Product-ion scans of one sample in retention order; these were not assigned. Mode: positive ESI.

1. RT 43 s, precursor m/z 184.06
[
111.947 | 9%
123.975 | 16%
124.997 | 13%
137.960 | 11%
141.946 | 100%
142.910 | 26%
152.123 | 11%
155.899 | 14%
166.058 | 82%
167.040 | 12%
]

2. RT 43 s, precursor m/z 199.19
[
97.083 | 8%
107.108 | 8%
111.073 | 8%
138.896 | 8%
152.976 | 13%
157.014 | 10%
157.883 | 27%
162.992 | 20%
166.954 | 9%
181.019 | 100%
]

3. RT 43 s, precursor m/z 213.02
[
120.962 | 7%
153.144 | 14%
166.141 | 8%
167.030 | 14%
170.082 | 9%
170.954 | 17%
177.099 | 20%
185.088 | 18%
194.082 | 19%
195.029 | 100%
]

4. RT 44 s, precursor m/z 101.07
[
54.933 | 8%
58.044 | 7%
71.926 | 6%
72.887 | 24%
73.938 | 17%
83.011 | 100%
83.904 | 7%
]

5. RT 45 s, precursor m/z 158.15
[
97.947 | 11%
101.977 | 74%
106.853 | 23%
111.960 | 10%
115.978 | 17%
116.876 | 100%
125.917 | 7%
129.946 | 9%
139.966 | 46%
140.997 | 7%
]

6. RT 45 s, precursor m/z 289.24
[
229.105 | 30%
231.133 | 13%
243.047 | 34%
244.078 | 17%
245.137 | 17%
246.088 | 10%
247.043 | 17%
247.949 | 10%
257.112 | 11%
271.034 | 100%
]

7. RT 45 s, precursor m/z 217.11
[
127.034 | 10%
155.051 | 34%
156.947 | 12%
161.013 | 11%
171.184 | 18%
173.055 | 43%
175.084 | 30%
176.167 | 28%
189.160 | 28%
199.028 | 100%
]

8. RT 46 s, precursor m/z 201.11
[
110.897 | 9%
128.860 | 51%
154.973 | 9%
155.990 | 6%
159.066 | 13%
159.905 | 24%
165.188 | 5%
168.960 | 6%
172.981 | 21%
183.033 | 100%
]

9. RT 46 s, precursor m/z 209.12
[
135.090 | 8%
149.051 | 21%
152.952 | 9%
163.080 | 41%
165.131 | 11%
167.054 | 31%
177.019 | 10%
181.039 | 31%
190.994 | 100%
191.982 | 21%
]

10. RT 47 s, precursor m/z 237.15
[
177.022 | 16%
178.090 | 7%
190.933 | 20%
193.130 | 12%
195.041 | 10%
195.966 | 12%
200.946 | 6%
209.100 | 36%
218.987 | 100%
220.018 | 10%
]

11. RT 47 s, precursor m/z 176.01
[
118.021 | 36%
120.062 | 18%
129.986 | 19%
133.123 | 28%
133.907 | 29%
134.990 | 23%
146.952 | 20%
148.002 | 49%
157.985 | 100%
159.063 | 39%
]

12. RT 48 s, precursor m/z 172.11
[
88.945 | 16%
89.927 | 30%
111.961 | 18%
116.114 | 36%
125.951 | 35%
130.031 | 89%
136.022 | 11%
143.984 | 26%
153.971 | 100%
154.929 | 51%
]

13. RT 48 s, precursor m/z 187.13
[
124.896 | 22%
126.995 | 14%
141.075 | 10%
142.926 | 32%
144.970 | 15%
145.861 | 58%
154.969 | 12%
158.996 | 15%
168.934 | 100%
172.066 | 6%
]

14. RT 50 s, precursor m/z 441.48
[
254.752 | 16%
273.950 | 17%
283.238 | 29%
322.873 | 14%
351.167 | 13%
377.074 | 15%
395.735 | 21%
402.889 | 23%
409.051 | 7%
423.038 | 100%
]

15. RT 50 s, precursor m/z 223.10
[
130.040 | 10%
147.960 | 25%
148.998 | 25%
162.992 | 42%
165.116 | 9%
177.053 | 37%
181.015 | 12%
195.141 | 17%
204.125 | 29%
204.970 | 100%
]

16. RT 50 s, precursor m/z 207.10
[
147.052 | 13%
148.902 | 6%
151.030 | 7%
161.003 | 16%
162.940 | 10%
163.956 | 8%
164.993 | 33%
179.073 | 26%
189.006 | 100%
190.046 | 12%
]

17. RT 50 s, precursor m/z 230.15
[
170.095 | 12%
184.084 | 25%
186.017 | 7%
188.232 | 10%
189.082 | 14%
193.915 | 6%
202.187 | 15%
211.975 | 100%
213.031 | 23%
215.193 | 10%
]

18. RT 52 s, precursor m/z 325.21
[
237.116 | 2%
265.128 | 2%
268.157 | 39%
269.141 | 100%
279.321 | 4%
283.219 | 4%
284.036 | 3%
288.977 | 8%
307.016 | 18%
308.099 | 3%
]

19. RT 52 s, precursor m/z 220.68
[
161.959 | 14%
174.025 | 19%
175.022 | 32%
176.962 | 22%
178.074 | 38%
179.001 | 20%
192.085 | 26%
193.046 | 25%
201.955 | 53%
203.021 | 100%
]

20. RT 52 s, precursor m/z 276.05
[
176.142 | 12%
212.266 | 19%
216.013 | 12%
216.933 | 19%
230.003 | 22%
234.130 | 33%
234.995 | 16%
248.253 | 34%
258.072 | 100%
259.250 | 17%
]

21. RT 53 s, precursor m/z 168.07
[
108.002 | 6%
111.950 | 7%
121.968 | 5%
123.969 | 7%
125.940 | 100%
126.967 | 5%
137.960 | 7%
140.065 | 13%
149.954 | 50%
151.000 | 11%
]

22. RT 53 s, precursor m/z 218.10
[
125.902 | 16%
138.039 | 16%
167.997 | 100%
175.021 | 13%
176.119 | 29%
176.914 | 42%
185.954 | 54%
190.079 | 13%
200.084 | 59%
201.119 | 17%
]

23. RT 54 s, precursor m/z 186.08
[
125.908 | 21%
126.907 | 4%
130.050 | 4%
138.128 | 8%
140.034 | 7%
141.942 | 8%
144.025 | 21%
154.114 | 5%
158.025 | 6%
168.002 | 100%
]

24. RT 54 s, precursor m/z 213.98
[
128.068 | 25%
141.079 | 12%
153.817 | 16%
158.032 | 44%
168.119 | 21%
172.867 | 66%
177.153 | 23%
186.103 | 25%
194.963 | 33%
196.056 | 100%
]

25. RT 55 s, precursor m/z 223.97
[
128.127 | 85%
130.116 | 78%
163.081 | 53%
164.951 | 32%
177.058 | 40%
178.003 | 30%
181.172 | 27%
182.951 | 86%
205.027 | 100%
206.062 | 91%
]

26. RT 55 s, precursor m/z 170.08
[
98.016 | 7%
110.012 | 26%
110.968 | 13%
124.018 | 10%
126.082 | 6%
127.974 | 79%
141.989 | 17%
142.997 | 4%
151.988 | 100%
153.069 | 14%
]

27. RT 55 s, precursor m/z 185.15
[
84.948 | 7%
124.981 | 9%
138.928 | 8%
140.965 | 12%
143.011 | 9%
143.842 | 20%
149.045 | 28%
152.929 | 6%
166.976 | 100%
168.094 | 11%
]

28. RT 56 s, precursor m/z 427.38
[
128.936 | 36%
269.048 | 96%
286.832 | 35%
311.082 | 26%
315.391 | 18%
386.912 | 16%
403.810 | 24%
408.450 | 28%
409.057 | 100%
410.123 | 31%
]

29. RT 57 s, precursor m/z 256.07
[
87.950 | 33%
129.978 | 27%
148.012 | 42%
149.869 | 27%
181.937 | 27%
214.126 | 26%
228.047 | 27%
237.072 | 68%
238.062 | 100%
238.850 | 32%
]

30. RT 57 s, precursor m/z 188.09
[
84.085 | 10%
125.998 | 23%
128.042 | 16%
128.982 | 8%
142.001 | 35%
144.042 | 7%
145.941 | 23%
159.911 | 11%
170.038 | 100%
171.128 | 21%
]

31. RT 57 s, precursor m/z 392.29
[
148.930 | 100%
149.924 | 21%
167.019 | 19%
167.996 | 8%
260.867 | 5%
278.914 | 15%
279.846 | 29%
331.990 | 7%
350.072 | 9%
374.274 | 9%
]

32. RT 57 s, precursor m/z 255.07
[
87.991 | 27%
130.021 | 11%
147.996 | 40%
149.035 | 12%
162.020 | 23%
162.975 | 13%
170.015 | 14%
219.080 | 11%
235.975 | 11%
237.110 | 100%
]

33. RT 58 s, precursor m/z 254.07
[
87.901 | 65%
101.975 | 20%
129.967 | 36%
148.003 | 100%
162.040 | 59%
170.192 | 20%
179.931 | 40%
220.071 | 13%
235.011 | 12%
236.028 | 44%
]

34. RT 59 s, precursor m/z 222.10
[
87.938 | 20%
98.052 | 8%
115.947 | 31%
129.925 | 45%
144.041 | 9%
147.975 | 75%
179.931 | 13%
194.225 | 8%
204.095 | 100%
207.019 | 9%
]

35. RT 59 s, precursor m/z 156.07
[
85.944 | 5%
95.893 | 8%
96.980 | 8%
109.892 | 31%
110.913 | 6%
112.057 | 4%
113.919 | 100%
127.940 | 21%
137.983 | 75%
139.034 | 7%
]

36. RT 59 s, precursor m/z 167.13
[
96.872 | 5%
107.099 | 7%
110.996 | 100%
120.973 | 13%
124.994 | 93%
125.858 | 35%
139.067 | 15%
140.074 | 16%
148.943 | 64%
150.010 | 20%
]

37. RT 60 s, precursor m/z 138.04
[
56.029 | 2%
69.050 | 3%
79.929 | 3%
82.030 | 7%
95.936 | 100%
96.883 | 23%
109.004 | 3%
109.889 | 38%
111.026 | 12%
119.888 | 27%
]

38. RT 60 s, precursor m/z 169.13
[
109.004 | 22%
110.957 | 46%
123.051 | 20%
124.982 | 19%
126.006 | 13%
126.953 | 31%
133.005 | 14%
140.957 | 22%
150.976 | 100%
152.046 | 14%
]

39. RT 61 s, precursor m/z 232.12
[
125.944 | 16%
167.946 | 44%
174.153 | 22%
176.203 | 13%
186.010 | 12%
190.160 | 20%
199.958 | 47%
204.141 | 37%
214.027 | 100%
215.116 | 22%
]

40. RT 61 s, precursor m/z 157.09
[
96.920 | 10%
110.945 | 12%
112.932 | 10%
113.927 | 8%
115.043 | 7%
115.975 | 5%
120.999 | 7%
129.063 | 11%
138.949 | 100%
157.091 | 9%
]

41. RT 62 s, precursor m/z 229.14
[
110.866 | 7%
128.961 | 21%
146.914 | 36%
169.111 | 7%
186.937 | 7%
188.054 | 7%
193.095 | 8%
201.015 | 7%
211.044 | 100%
212.035 | 7%
]

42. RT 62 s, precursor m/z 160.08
[
97.864 | 21%
99.037 | 10%
100.017 | 11%
115.976 | 11%
117.945 | 11%
118.848 | 12%
128.159 | 15%
132.086 | 20%
142.036 | 100%
143.011 | 12%
]

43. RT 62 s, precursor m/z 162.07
[
71.969 | 4%
87.908 | 5%
101.850 | 3%
116.078 | 4%
118.928 | 34%
119.907 | 100%
134.104 | 9%
138.045 | 8%
144.112 | 14%
145.039 | 6%
]

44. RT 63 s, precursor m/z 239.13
[
163.033 | 10%
179.040 | 5%
183.020 | 7%
193.124 | 7%
194.251 | 6%
195.203 | 11%
197.136 | 13%
203.152 | 12%
210.979 | 11%
221.033 | 100%
]

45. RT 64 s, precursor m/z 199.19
[
81.069 | 8%
82.969 | 8%
84.053 | 9%
96.996 | 8%
120.971 | 8%
153.083 | 12%
157.139 | 8%
157.869 | 67%
163.112 | 34%
180.992 | 100%
]

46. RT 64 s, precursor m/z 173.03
[
113.074 | 4%
116.109 | 4%
127.106 | 3%
130.020 | 15%
130.954 | 3%
131.890 | 100%
140.917 | 3%
144.955 | 5%
155.014 | 32%
156.028 | 5%
]

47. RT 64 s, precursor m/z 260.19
[
156.073 | 100%
199.878 | 8%
213.947 | 8%
215.027 | 13%
217.116 | 8%
218.071 | 50%
218.998 | 15%
232.016 | 15%
242.127 | 31%
243.111 | 20%
]

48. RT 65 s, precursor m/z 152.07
[
82.882 | 7%
96.062 | 3%
108.894 | 4%
109.970 | 47%
110.894 | 100%
123.950 | 8%
124.991 | 5%
128.852 | 6%
133.903 | 11%
134.938 | 9%
]

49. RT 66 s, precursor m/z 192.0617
[
118.954 | 30%
135.989 | 4%
148.135 | 3%
149.850 | 14%
150.883 | 100%
156.104 | 18%
164.002 | 16%
173.973 | 25%
179.850 | 8%
183.015 | 7%
]

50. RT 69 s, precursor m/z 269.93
[
223.036 | 13%
223.874 | 100%
226.907 | 6%
228.035 | 4%
228.877 | 31%
241.055 | 4%
241.968 | 13%
246.754 | 4%
251.165 | 10%
252.085 | 6%
]

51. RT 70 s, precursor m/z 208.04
[
161.877 | 13%
164.008 | 16%
165.990 | 15%
166.878 | 84%
180.013 | 29%
181.054 | 13%
184.951 | 16%
186.805 | 9%
189.955 | 100%
195.881 | 20%
]

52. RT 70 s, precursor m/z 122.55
[
81.021 | 11%
94.953 | 12%
96.034 | 8%
99.988 | 10%
100.974 | 12%
103.939 | 100%
104.937 | 13%
105.915 | 5%
108.042 | 5%
110.949 | 31%
]

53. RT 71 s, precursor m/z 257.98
[
198.992 | 10%
211.018 | 6%
212.041 | 4%
214.053 | 6%
215.856 | 11%
216.836 | 100%
229.107 | 4%
234.841 | 21%
238.916 | 5%
239.755 | 39%
]

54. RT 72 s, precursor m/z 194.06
[
147.990 | 2%
150.004 | 4%
151.122 | 3%
151.953 | 12%
152.920 | 100%
165.976 | 4%
170.960 | 6%
175.981 | 15%
]

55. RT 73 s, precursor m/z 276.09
[
203.058 | 12%
230.073 | 9%
231.936 | 8%
232.922 | 13%
234.080 | 16%
234.912 | 100%
248.049 | 11%
252.863 | 22%
258.005 | 33%
264.028 | 6%
]

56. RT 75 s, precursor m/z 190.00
[
134.004 | 22%
146.965 | 20%
148.034 | 33%
149.039 | 82%
154.154 | 22%
160.069 | 20%
162.089 | 47%
167.028 | 32%
172.061 | 100%
172.956 | 44%
]

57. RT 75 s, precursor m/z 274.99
[
204.905 | 7%
206.884 | 100%
228.943 | 12%
230.985 | 5%
233.816 | 21%
239.178 | 5%
247.037 | 7%
251.893 | 5%
256.099 | 7%
257.004 | 24%
]

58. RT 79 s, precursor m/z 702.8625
[
362.744 | 3%
430.804 | 42%
498.729 | 11%
566.628 | 100%
634.651 | 37%
]

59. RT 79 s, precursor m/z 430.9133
[
226.906 | 14%
294.793 | 13%
362.682 | 100%
]

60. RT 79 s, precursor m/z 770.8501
[
362.711 | 3%
430.759 | 12%
498.745 | 24%
566.748 | 28%
634.629 | 100%
702.574 | 82%
]

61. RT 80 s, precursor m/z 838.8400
[
430.807 | 9%
498.752 | 4%
566.779 | 25%
634.623 | 17%
702.605 | 100%
769.992 | 2%
770.502 | 37%
]

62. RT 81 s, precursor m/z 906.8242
[
430.793 | 6%
498.769 | 7%
566.736 | 11%
634.605 | 38%
702.549 | 51%
770.019 | 2%
770.579 | 100%
838.573 | 42%
872.624 | 5%
]

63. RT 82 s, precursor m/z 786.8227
[
378.790 | 4%
446.731 | 11%
498.570 | 3%
514.562 | 29%
566.776 | 5%
582.602 | 24%
634.653 | 6%
650.564 | 100%
702.618 | 12%
718.614 | 66%
]

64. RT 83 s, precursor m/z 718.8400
[
378.685 | 3%
430.721 | 4%
446.719 | 44%
514.755 | 15%
566.726 | 5%
582.669 | 100%
634.582 | 5%
650.498 | 40%
]

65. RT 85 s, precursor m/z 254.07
[
87.941 | 80%
101.932 | 18%
113.957 | 11%
115.987 | 12%
130.005 | 38%
148.021 | 100%
162.027 | 62%
169.968 | 27%
179.964 | 40%
235.998 | 25%
]

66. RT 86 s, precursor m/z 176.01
[
102.018 | 4%
130.024 | 12%
131.958 | 39%
139.836 | 6%
144.051 | 3%
146.155 | 9%
147.986 | 9%
158.002 | 100%
159.051 | 9%
167.071 | 11%
]

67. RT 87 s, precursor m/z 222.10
[
87.940 | 21%
98.039 | 9%
115.966 | 28%
129.906 | 37%
144.020 | 9%
146.921 | 5%
147.977 | 82%
179.910 | 7%
180.857 | 5%
204.074 | 100%
]

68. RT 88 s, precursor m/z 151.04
[
109.884 | 100%
127.960 | 5%
132.080 | 19%
132.999 | 4%
139.091 | 7%
]

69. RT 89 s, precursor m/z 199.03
[
80.978 | 8%
82.974 | 13%
96.931 | 10%
120.993 | 9%
153.152 | 7%
157.988 | 100%
163.062 | 8%
181.050 | 28%
182.003 | 8%
190.090 | 14%
]

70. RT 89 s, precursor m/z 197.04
[
138.004 | 13%
141.055 | 12%
150.969 | 62%
154.964 | 34%
165.836 | 25%
169.133 | 11%
178.063 | 14%
178.941 | 100%
180.068 | 15%
188.090 | 21%
]

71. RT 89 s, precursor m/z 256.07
[
87.958 | 100%
147.973 | 76%
150.044 | 41%
162.035 | 55%
163.957 | 44%
214.882 | 58%
236.997 | 54%
238.066 | 92%
239.082 | 40%
246.784 | 51%
]

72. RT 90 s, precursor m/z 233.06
[
142.946 | 31%
173.021 | 17%
187.007 | 17%
188.977 | 15%
190.986 | 16%
196.879 | 9%
205.071 | 25%
215.005 | 100%
216.067 | 13%
224.107 | 31%
]

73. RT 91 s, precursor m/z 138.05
[
95.900 | 80%
96.924 | 33%
109.986 | 16%
111.023 | 26%
116.988 | 24%
119.859 | 100%
120.864 | 27%
123.071 | 7%
125.840 | 8%
129.060 | 6%
]

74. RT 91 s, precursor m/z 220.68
[
160.944 | 14%
177.054 | 14%
178.109 | 14%
187.877 | 17%
193.087 | 16%
200.101 | 21%
201.990 | 100%
203.015 | 72%
211.053 | 28%
212.143 | 18%
]

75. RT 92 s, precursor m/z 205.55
[
160.975 | 24%
163.010 | 20%
164.136 | 14%
177.083 | 25%
178.106 | 22%
184.960 | 56%
186.982 | 100%
188.024 | 61%
196.031 | 26%
196.763 | 21%
]

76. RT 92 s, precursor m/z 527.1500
[
347.090 | 53%
365.036 | 100%
407.129 | 28%
437.219 | 49%
467.068 | 39%
468.037 | 13%
508.218 | 18%
509.036 | 86%
510.200 | 28%
517.881 | 25%
]

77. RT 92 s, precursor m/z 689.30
[
365.034 | 15%
509.067 | 18%
527.113 | 100%
569.311 | 15%
598.653 | 13%
629.154 | 24%
652.784 | 15%
670.375 | 21%
671.141 | 64%
680.109 | 29%
]

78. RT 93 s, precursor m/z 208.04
[
118.049 | 2%
162.043 | 3%
163.943 | 2%
166.019 | 5%
166.811 | 100%
180.185 | 6%
184.847 | 26%
190.065 | 34%
191.016 | 4%
198.845 | 35%
]

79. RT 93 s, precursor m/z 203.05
[
112.988 | 9%
115.976 | 5%
142.917 | 12%
156.916 | 8%
160.935 | 7%
162.025 | 6%
173.002 | 4%
175.067 | 9%
184.981 | 100%
193.876 | 24%
]

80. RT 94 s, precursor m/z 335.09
[
172.982 | 20%
185.009 | 7%
202.954 | 52%
245.012 | 78%
275.097 | 31%
316.192 | 14%
317.076 | 100%
318.336 | 13%
326.160 | 27%
326.683 | 8%
]

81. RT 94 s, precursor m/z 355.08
[
264.982 | 32%
276.887 | 15%
294.938 | 42%
309.048 | 6%
319.065 | 16%
324.146 | 6%
336.223 | 15%
337.017 | 100%
337.994 | 7%
346.315 | 40%
]

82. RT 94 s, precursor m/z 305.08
[
173.038 | 56%
214.978 | 43%
230.012 | 10%
245.041 | 30%
246.056 | 9%
274.851 | 9%
276.959 | 9%
286.137 | 22%
287.041 | 100%
296.125 | 15%
]

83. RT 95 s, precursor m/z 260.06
[
156.161 | 18%
170.074 | 4%
184.945 | 100%
200.020 | 4%
214.970 | 5%
218.096 | 8%
241.091 | 8%
242.105 | 28%
243.086 | 5%
251.065 | 18%
]

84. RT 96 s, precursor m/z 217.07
[
155.063 | 10%
171.029 | 18%
173.038 | 14%
174.956 | 10%
175.932 | 7%
187.054 | 8%
189.076 | 38%
198.001 | 7%
199.006 | 100%
199.850 | 7%
]

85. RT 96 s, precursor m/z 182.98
[
123.160 | 4%
139.002 | 5%
141.100 | 6%
141.921 | 100%
153.033 | 23%
154.986 | 4%
161.992 | 6%
165.018 | 22%
165.983 | 5%
174.114 | 10%
]

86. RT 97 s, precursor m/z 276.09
[
230.116 | 22%
234.093 | 38%
234.894 | 29%
240.091 | 12%
245.300 | 10%
246.148 | 15%
257.198 | 13%
258.040 | 100%
259.012 | 19%
266.984 | 36%
]

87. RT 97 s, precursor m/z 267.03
[
193.021 | 9%
220.926 | 34%
222.001 | 8%
223.098 | 7%
230.962 | 18%
239.126 | 16%
248.102 | 13%
249.104 | 100%
250.099 | 12%
258.131 | 22%
]

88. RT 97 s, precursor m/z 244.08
[
188.116 | 6%
198.101 | 8%
200.162 | 10%
202.889 | 8%
207.948 | 11%
216.119 | 13%
225.210 | 9%
226.048 | 100%
226.855 | 11%
229.232 | 6%
]

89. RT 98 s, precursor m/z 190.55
[
145.090 | 11%
145.987 | 11%
147.048 | 16%
148.099 | 25%
149.083 | 25%
149.856 | 16%
162.003 | 14%
163.083 | 15%
171.967 | 100%
172.890 | 43%
]

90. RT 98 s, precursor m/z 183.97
[
123.927 | 46%
125.043 | 11%
137.991 | 21%
142.028 | 100%
142.812 | 39%
151.991 | 19%
153.963 | 17%
156.046 | 17%
165.990 | 83%
167.027 | 13%
]

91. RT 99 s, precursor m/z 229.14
[
128.956 | 25%
140.942 | 5%
146.961 | 25%
169.039 | 3%
183.027 | 4%
193.183 | 11%
201.030 | 4%
211.062 | 100%
212.128 | 4%
220.254 | 4%
]

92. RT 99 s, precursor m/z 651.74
[
553.378 | 53%
596.617 | 27%
597.378 | 26%
602.373 | 22%
607.364 | 38%
633.173 | 94%
634.110 | 100%
635.160 | 40%
642.147 | 31%
643.843 | 30%
]

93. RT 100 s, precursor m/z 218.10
[
126.023 | 18%
137.909 | 16%
167.919 | 100%
176.034 | 21%
176.853 | 18%
185.968 | 73%
190.201 | 19%
199.963 | 88%
201.056 | 14%
209.159 | 34%
]

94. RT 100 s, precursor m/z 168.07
[
98.001 | 6%
109.098 | 4%
122.132 | 4%
123.943 | 6%
125.930 | 100%
126.846 | 12%
138.050 | 10%
139.936 | 14%
149.960 | 49%
150.979 | 11%
]

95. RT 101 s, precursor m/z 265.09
[
97.069 | 7%
139.102 | 11%
205.042 | 7%
219.041 | 18%
223.094 | 7%
223.883 | 13%
229.066 | 21%
247.066 | 100%
248.159 | 12%
255.849 | 15%
]

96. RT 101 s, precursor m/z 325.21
[
213.079 | 5%
268.194 | 27%
269.118 | 100%
271.076 | 3%
288.969 | 5%
297.042 | 3%
307.090 | 24%
308.088 | 6%
316.192 | 4%
325.206 | 8%
]

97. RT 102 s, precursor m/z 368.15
[
204.061 | 18%
287.916 | 4%
306.096 | 4%
322.090 | 12%
323.181 | 6%
331.975 | 55%
338.844 | 4%
349.118 | 12%
349.926 | 100%
351.253 | 12%
]

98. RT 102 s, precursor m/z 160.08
[
73.073 | 4%
97.919 | 6%
100.062 | 7%
117.933 | 13%
118.908 | 9%
124.038 | 5%
128.028 | 18%
142.014 | 100%
143.070 | 10%
145.082 | 5%
]

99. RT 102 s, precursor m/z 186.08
[
125.963 | 28%
126.916 | 10%
128.042 | 12%
138.109 | 11%
140.021 | 16%
141.952 | 13%
143.882 | 27%
144.931 | 7%
168.035 | 100%
168.999 | 10%
]

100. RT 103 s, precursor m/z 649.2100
[
391.101 | 15%
503.050 | 17%
551.085 | 18%
568.514 | 25%
609.564 | 33%
630.411 | 54%
631.213 | 100%
632.177 | 25%
637.166 | 16%
640.335 | 20%
]

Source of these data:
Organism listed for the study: Coral reef sea water
Acquired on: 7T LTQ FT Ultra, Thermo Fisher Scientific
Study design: Dissolved organic matter in reef seawater was profiled to test how sponge metabolism changes its composition. Seawater entering (inhalant) and exiting (exhalent) two Caribbean sponge species was compared with off reef seawater.
Treatment: off reef seawater
Method: reverse phase LC, positive ESI, FT-ICR
Setting: near-shore hard bottom reef
Material: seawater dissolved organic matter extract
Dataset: MetaboLights MTBLS281 - GNPS Sponge exhalent seawater contains a unique chemical profile of dissolved organic matter
Keywords: Coral reef sea water
